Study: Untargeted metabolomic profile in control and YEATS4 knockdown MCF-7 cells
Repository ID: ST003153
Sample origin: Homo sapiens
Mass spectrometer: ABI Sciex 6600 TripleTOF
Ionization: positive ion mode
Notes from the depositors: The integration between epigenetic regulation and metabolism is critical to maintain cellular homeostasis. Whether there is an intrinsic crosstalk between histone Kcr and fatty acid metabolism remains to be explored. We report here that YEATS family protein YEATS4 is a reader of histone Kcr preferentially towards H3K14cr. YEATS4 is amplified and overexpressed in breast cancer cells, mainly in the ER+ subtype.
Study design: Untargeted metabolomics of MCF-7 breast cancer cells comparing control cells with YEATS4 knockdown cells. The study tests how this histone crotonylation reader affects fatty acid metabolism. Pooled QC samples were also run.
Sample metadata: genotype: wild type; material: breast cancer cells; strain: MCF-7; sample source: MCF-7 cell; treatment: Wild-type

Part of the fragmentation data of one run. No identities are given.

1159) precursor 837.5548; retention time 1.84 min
148.0541|62
167.0692|62
179.1284|62
182.8226|62
184.0789|999
185.0851|123
186.0711|62
187.1981|62
187.8948|62
227.9077|62
244.1966|62
261.8861|62
262.0658|123
263.0678|62
264.7824|62
279.2634|123
378.6538|62
419.9154|62
420.5146|62
422.6933|62
454.1031|62
461.8383|62
616.0305|62
623.3949|62
624.3322|62
626.3705|62
628.5531|62
681.9535|62
686.8544|62
693.6630|62
696.5272|123
704.7445|62
726.5268|123
752.5795|185
811.6413|246
819.6043|123

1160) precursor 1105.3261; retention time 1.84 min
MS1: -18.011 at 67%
87.0807|400
153.9392|200
155.0257|200
163.0052|400
181.9969|200
184.0770|400
189.0679|200
278.8361|200
312.2484|200
327.8936|200
332.1035|200
415.7328|200
415.9305|200
437.7398|200
474.4113|200
517.2711|200
521.7010|200
539.0582|200
540.9655|200
543.5934|200
558.5346|200
662.9703|200
704.5543|400
718.6200|200
721.3162|200
726.5306|400
727.5726|400
741.7580|200
752.5833|599
753.5513|400
755.5356|200
766.2427|200
766.5928|200
837.6672|999
1043.3435|400
1105.3347|799

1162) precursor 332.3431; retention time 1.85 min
58.0682|156
62.0882|78
84.9057|78
89.9926|78
91.0569|999
102.0687|78
151.1897|78
168.9419|78
171.8514|78
179.9062|156
209.8417|78
214.2518|78
217.2160|67
217.9809|67
219.1819|67
223.0605|67
224.2375|67
226.7912|67
227.0516|78
227.7573|67
228.0628|67
230.0132|67
231.1933|67
235.8255|67
236.2703|67
239.1500|67
240.2793|512
241.2606|67
241.9225|67
244.1287|67
244.7967|67
247.9887|67
248.7861|67
250.1401|67
275.8476|78
312.9245|78

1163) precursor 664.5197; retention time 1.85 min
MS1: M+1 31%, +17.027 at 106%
169.9920|34
184.0790|999
245.2212|34
332.3522|51
362.2256|34
521.4864|34
523.4877|85
552.3743|34
607.9755|34
608.4260|85
664.5241|409

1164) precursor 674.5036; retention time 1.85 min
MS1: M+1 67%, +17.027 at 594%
89.0604|41
184.0790|999
523.4974|41
533.4739|61
552.3644|41
664.5313|102
674.5023|270

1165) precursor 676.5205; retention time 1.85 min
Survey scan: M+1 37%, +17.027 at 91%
86.0987|39
184.0790|999
676.5186|362

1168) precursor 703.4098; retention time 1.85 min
184.0809|999
185.0815|132
549.5110|71
562.5144|40
690.5320|97

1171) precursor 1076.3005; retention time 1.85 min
184.0829|194
203.9513|65
213.9249|65
216.7936|65
216.9282|65
232.9317|65
252.2494|65
253.8098|65
262.1502|65
272.9655|65
287.2604|65
302.2769|65
302.7878|65
306.1743|65
307.9820|65
436.2066|65
437.4050|65
441.1546|65
444.9440|65
447.5208|65
450.8180|65
456.2051|65
456.7877|65
460.4112|65
465.1729|65
465.4215|65
470.6784|65
472.4332|65
477.3671|130
478.1750|65
484.3658|65
566.8659|130
656.0233|130
782.6064|130
800.6329|194
1076.3029|999

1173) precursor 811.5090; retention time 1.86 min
58.9432|35
79.8940|35
120.0887|35
184.0771|999
185.0815|205
186.0866|35
196.0218|35
208.8900|35
214.1017|35
262.0637|130
263.0817|35
264.2546|35
322.3923|35
331.2540|35
356.3359|53
375.8753|35
399.8047|35
451.3314|35
464.7275|35
494.0296|35
501.3000|35
508.7947|35
564.5962|35
583.3631|35
601.2956|35
617.8496|35
631.0648|35
652.5651|35
667.4691|53
669.5803|35
670.5698|117
726.5424|378
731.5779|53
746.5353|35
749.4796|35
793.5980|70

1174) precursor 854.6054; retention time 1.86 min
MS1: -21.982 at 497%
80.0021|59
95.0177|59
184.0790|999
231.8627|31
283.1166|31
287.3152|31
291.2017|31
293.7831|31
294.6991|31
294.8029|31
318.3575|59
318.8166|59
324.7712|59
389.2726|59
410.7421|59
439.4472|59
476.0170|31
476.8943|31
479.7559|31
501.0641|31
507.2584|59
544.3608|150
589.2877|59
600.2518|59
624.7927|59
629.5616|59
674.4841|59
730.5482|59
741.7432|59
756.5833|59
769.5886|59
790.5643|59
810.4291|59
811.5137|90
811.6379|150
836.6512|90

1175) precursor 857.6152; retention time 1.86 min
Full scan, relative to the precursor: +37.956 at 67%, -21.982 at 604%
72.9567|61
184.0771|205
193.7695|61
270.7849|32
271.8637|32
272.8680|32
277.1586|32
285.1349|32
296.0590|32
302.0790|61
305.1620|32
306.0490|32
459.2811|32
462.1045|61
463.9462|32
464.4851|32
469.1948|32
469.4079|32
471.9568|32
472.7785|32
474.0689|32
475.0486|32
476.6918|32
605.9223|32
607.2376|32
615.7449|32
617.3502|32
618.2794|32
627.2893|61
645.9153|61
689.4540|61
707.3889|61
798.5505|92
839.6620|61
854.6206|92
857.6224|999

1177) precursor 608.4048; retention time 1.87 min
45.0362|276
89.0658|690
133.0884|966
167.1821|138
175.1038|276
177.1180|552
182.1471|138
184.0811|414
185.0989|138
195.7899|138
202.1572|138
202.7711|138
210.9978|138
221.1360|138
222.0712|138
223.1217|138
225.2069|138
227.2170|138
230.1861|138
241.8834|276
264.1613|138
265.1878|276
280.2653|138
323.8225|138
397.2716|276
398.0591|276
494.5707|138
499.9139|138
501.0835|138
502.4088|138
502.7743|138
503.3164|138
506.5186|138
527.5767|276
555.4211|276
591.3849|999

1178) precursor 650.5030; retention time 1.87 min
184.0792|999
650.5032|280

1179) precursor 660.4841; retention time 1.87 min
114.9744|71
148.1022|36
156.1355|36
158.1086|36
161.1787|36
170.8637|36
177.0919|36
178.0207|36
184.0792|490
207.1066|71
215.9153|71
223.8759|36
237.2242|71
252.8594|71
268.1806|36
311.2738|71
312.9049|36
318.1724|36
321.8075|36
338.6541|71
372.0735|36
376.9008|36
377.4139|36
382.2757|36
382.4626|36
383.7802|36
386.1212|36
390.0248|36
443.2356|36
466.8542|71
467.3797|107
491.0110|36
492.8095|36
519.4575|999
627.0014|71
650.5139|142

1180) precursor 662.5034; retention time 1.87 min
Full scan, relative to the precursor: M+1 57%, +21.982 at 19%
184.0792|296
521.4805|999

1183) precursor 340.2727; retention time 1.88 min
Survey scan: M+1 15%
69.0714|500
82.0528|250
83.0859|250
96.0852|749
100.0514|250
109.1050|250
113.1104|250
114.1006|500
129.0916|250
131.0196|500
136.0670|500
152.0690|250
153.0532|250
203.9937|250
209.1727|500
222.2157|214
223.1175|214
223.8970|214
224.9834|214
225.1921|214
226.2161|250
226.8824|214
227.1916|500
228.1713|250
229.1425|250
235.0280|214
252.0266|250
264.0448|214
264.9911|214
266.7808|214
270.2813|250
291.8547|250
302.8223|250
317.1829|250
322.2590|999
340.2725|749

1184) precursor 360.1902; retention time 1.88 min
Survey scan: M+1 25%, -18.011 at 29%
96.0810|500
130.0129|500
133.0851|500
173.0845|500
199.1234|999
209.1605|500
210.8529|500
215.1540|500
226.1611|500
237.2805|428
238.9721|428
239.2242|500
240.0857|428
240.8354|428
241.7588|428
243.2404|428
243.9753|428
246.9676|500
264.1270|428
266.7073|428
267.1712|428
267.3044|428
268.0471|428
268.3141|428
268.9383|428
270.1265|999
271.1160|428
272.1004|428
303.7744|500
313.2506|500
322.2489|500
340.0599|500
340.4124|500
341.0662|500
342.1259|500
342.8308|500

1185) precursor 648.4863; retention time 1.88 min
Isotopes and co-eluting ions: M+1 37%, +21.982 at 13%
89.0645|117
138.0710|117
143.9130|58
177.1218|117
184.0811|999
196.9203|58
207.2583|58
255.1597|58
257.1436|58
333.2935|58
333.8402|58
369.6864|58
410.3980|58
420.9362|58
434.1695|50
437.2556|50
437.5319|50
440.8098|50
441.1581|50
441.8609|50
442.0825|50
446.2142|58
451.7291|58
465.5645|58
474.8959|58
477.2509|58
481.2844|117
482.8952|58
507.4520|175
531.7296|58
536.4324|58
538.5112|117
597.0718|58
618.9756|58
631.3691|58
648.4796|355

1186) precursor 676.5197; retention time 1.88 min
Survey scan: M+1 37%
184.0811|999
676.5193|323

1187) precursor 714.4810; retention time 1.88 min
184.0792|619
531.4542|46
573.5144|488
655.4518|70
676.5193|999

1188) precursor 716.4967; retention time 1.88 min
184.0773|249
573.5077|47
575.5255|999
657.4142|39

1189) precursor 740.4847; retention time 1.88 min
184.0773|111
361.2744|44
462.3256|44
557.4832|44
573.7332|44
575.5255|999
599.5262|740
657.4178|44
681.4814|165
716.5394|265
726.5356|67

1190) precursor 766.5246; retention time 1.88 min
149.9069|42
164.0173|42
184.0831|84
330.2959|42
339.3010|105
599.5159|136
623.6206|42
625.5524|999
669.5592|42
681.4777|63
707.5018|42
740.5504|156

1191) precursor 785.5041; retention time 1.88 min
184.0811|999
185.0778|128
263.0637|33
264.0699|33
625.5418|240
626.5475|50
644.5667|50
700.5176|83
705.5556|33
726.5356|33
766.5592|90

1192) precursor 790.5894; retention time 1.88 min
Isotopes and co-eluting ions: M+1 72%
60.0250|36
93.0662|36
130.9231|36
160.1242|36
184.0792|844
185.0797|72
186.0772|36
193.0387|36
230.9009|36
245.2567|36
323.1022|36
323.3144|72
323.8554|36
339.2699|36
349.0650|36
367.2719|36
401.8534|36
429.0367|36
447.9585|36
480.3230|36
498.6797|36
526.3217|36
556.5247|36
601.6926|36
617.5325|72
618.1752|36
638.8954|36
644.5524|108
649.5358|677
672.0015|36
672.5481|36
731.5598|72
756.6112|108
772.5787|180
785.6020|804
790.5928|999

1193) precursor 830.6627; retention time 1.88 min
63.9649|122
65.9356|122
117.0467|122
134.1199|122
158.9420|122
167.0786|122
168.0810|122
184.0811|964
185.0836|122
185.9334|122
192.8435|122
217.8712|122
229.0510|122
236.7310|122
273.9279|122
282.2025|122
339.3036|244
347.0932|122
360.2840|122
369.1732|122
397.2072|122
421.3689|122
446.8022|122
467.7656|122
535.5377|122
575.7244|122
583.2076|122
614.2609|122
649.5250|366
669.7883|122
745.5151|244
756.5648|244
771.5400|366
772.5905|366
790.5889|999
812.5599|244

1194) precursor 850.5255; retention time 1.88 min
176.8787|141
184.0792|706
260.1859|141
315.1039|141
323.9389|141
347.7403|141
385.2711|141
387.7162|141
395.0450|141
442.3839|282
459.0106|141
484.2086|141
540.0352|141
563.8491|141
600.8414|141
658.5317|141
676.5303|141
679.6409|282
702.3563|141
707.5579|282
708.5115|141
726.5546|424
740.9596|141
762.6615|141
766.3375|141
771.4932|141
786.5201|141
788.3342|141
791.4624|141
792.1901|141
812.6440|141
816.6111|141
830.6143|565
830.8492|141
832.6204|999
837.5548|141

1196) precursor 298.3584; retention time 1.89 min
61.0111|32
74.1004|39
136.0670|999
298.3611|391

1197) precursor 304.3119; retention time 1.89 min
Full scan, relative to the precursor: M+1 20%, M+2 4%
58.0661|236
91.0571|999
136.0687|47
212.2450|478
298.3563|89
304.3137|334

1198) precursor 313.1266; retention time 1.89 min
41.0370|158
55.0374|158
57.0702|473
58.0672|315
60.0838|158
63.9110|135
71.0903|158
73.0685|158
81.0705|315
89.0606|315
91.0571|631
103.0238|158
130.0451|158
135.1081|158
136.0654|946
149.0325|158
169.1962|158
171.9143|158
194.0888|158
197.0683|158
210.0253|158
212.2450|942
214.2110|158
239.9857|158
243.0959|158
243.9205|135
249.2899|158
260.8847|158
267.1369|315
268.2314|158
268.8163|158
281.9714|158
283.1029|158
295.2886|158
296.1272|158
304.3088|999

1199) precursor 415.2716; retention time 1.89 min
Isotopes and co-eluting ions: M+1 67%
52.9546|173
70.0678|345
86.0988|518
113.1015|173
134.0874|518
136.0621|173
141.1063|518
144.0665|173
153.0063|173
156.8265|173
157.1400|173
163.9922|173
169.0993|999
173.0920|173
211.1940|173
229.1596|173
247.1732|345
254.2045|173
262.1552|173
262.7859|173
264.7396|173
272.8405|173
280.1219|173
282.2051|345
300.2187|173
303.1136|173
304.0049|173
311.2021|173
313.3403|173
322.9407|173
337.3857|173
379.2347|173
381.6552|173
386.8011|173
397.2466|173
403.4667|345

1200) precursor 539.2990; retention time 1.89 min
50.9701|666
136.9718|333
141.0712|333
145.0990|333
147.0694|999
148.0715|333
149.0719|666
155.0138|999
169.1084|333
173.1400|666
178.9408|333
199.1513|333
213.1735|333
215.1541|333
222.0818|333
229.0618|333
235.2242|333
254.8367|333
264.3282|333
265.1834|333
267.2173|333
269.2381|333
281.0659|666
282.0493|666
283.0533|666
283.2637|333
284.0472|666
285.1307|333
293.2490|666
297.7085|333
299.0777|333
311.2492|666
385.2906|666
418.0580|666
511.6144|666
539.3010|666

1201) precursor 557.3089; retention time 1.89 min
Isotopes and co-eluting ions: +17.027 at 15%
56.9970|250
148.9844|250
153.9831|250
155.0103|500
157.0906|250
159.1210|749
163.0882|250
168.8764|250
171.1137|250
177.1107|250
177.8746|250
187.9377|250
191.0776|250
194.7688|250
199.1156|250
201.1395|250
206.1351|250
206.8358|250
213.1674|500
220.0090|250
223.0882|250
229.0533|250
247.0737|250
269.2358|500
283.0651|250
283.7914|250
284.0448|250
292.0421|250
293.2346|500
305.1846|250
311.2591|500
366.1580|250
372.2500|250
385.2934|999
403.2550|250
557.3043|500

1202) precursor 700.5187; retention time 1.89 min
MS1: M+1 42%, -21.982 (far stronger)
86.0988|56
125.0049|12
146.9876|78
184.0813|106
385.2879|12
495.4559|38
517.4418|69
521.6830|12
525.3906|12
557.3143|12
617.4944|12
641.4346|247
700.5217|999

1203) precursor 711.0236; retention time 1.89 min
184.0774|68
450.3176|45
495.4746|45
517.4385|113
522.4858|45
569.4898|45
570.4561|45
641.4346|321
700.5217|999
711.0242|68

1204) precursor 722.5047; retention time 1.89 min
86.0988|36
155.0750|36
175.1355|36
184.0793|999
185.0818|230
186.0850|143
199.1949|36
207.0198|36
208.0260|36
239.2091|36
243.7625|36
260.0047|71
278.2316|36
287.7828|36
346.7348|36
350.0821|36
361.2960|71
424.9973|36
432.0610|36
434.0614|36
440.1759|36
466.2898|36
472.0919|71
548.2805|36
551.7676|36
569.4362|36
574.2756|36
581.4919|71
595.9086|36
596.9005|36
614.3623|36
619.3082|36
646.8919|36
704.3918|71
711.0392|71
711.4964|71

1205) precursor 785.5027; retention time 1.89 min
184.0793|999
185.0837|137
644.5527|56
700.5255|99
722.5829|80

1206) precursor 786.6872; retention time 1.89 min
184.0793|999

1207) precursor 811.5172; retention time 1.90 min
184.0793|383
185.0856|36
262.0687|36
670.5818|36
726.5436|87
786.6348|999

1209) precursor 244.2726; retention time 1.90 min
41.0424|353
42.9143|176
43.0572|176
57.0723|353
67.0575|353
69.9667|176
71.0903|353
74.0254|176
85.1080|176
106.9084|176
112.0384|176
117.0619|176
130.0691|999
142.0377|176
144.0513|176
153.1715|176
156.9709|176
162.0936|151
162.9159|151
163.0810|353
163.1940|151
165.0756|151
165.8746|151
167.1822|151
168.8399|151
169.0810|151
170.0161|151
172.9884|176
180.2063|176
186.8795|176
188.2422|353
217.9502|176
220.1508|176
221.1340|176
221.7928|176
227.1006|176
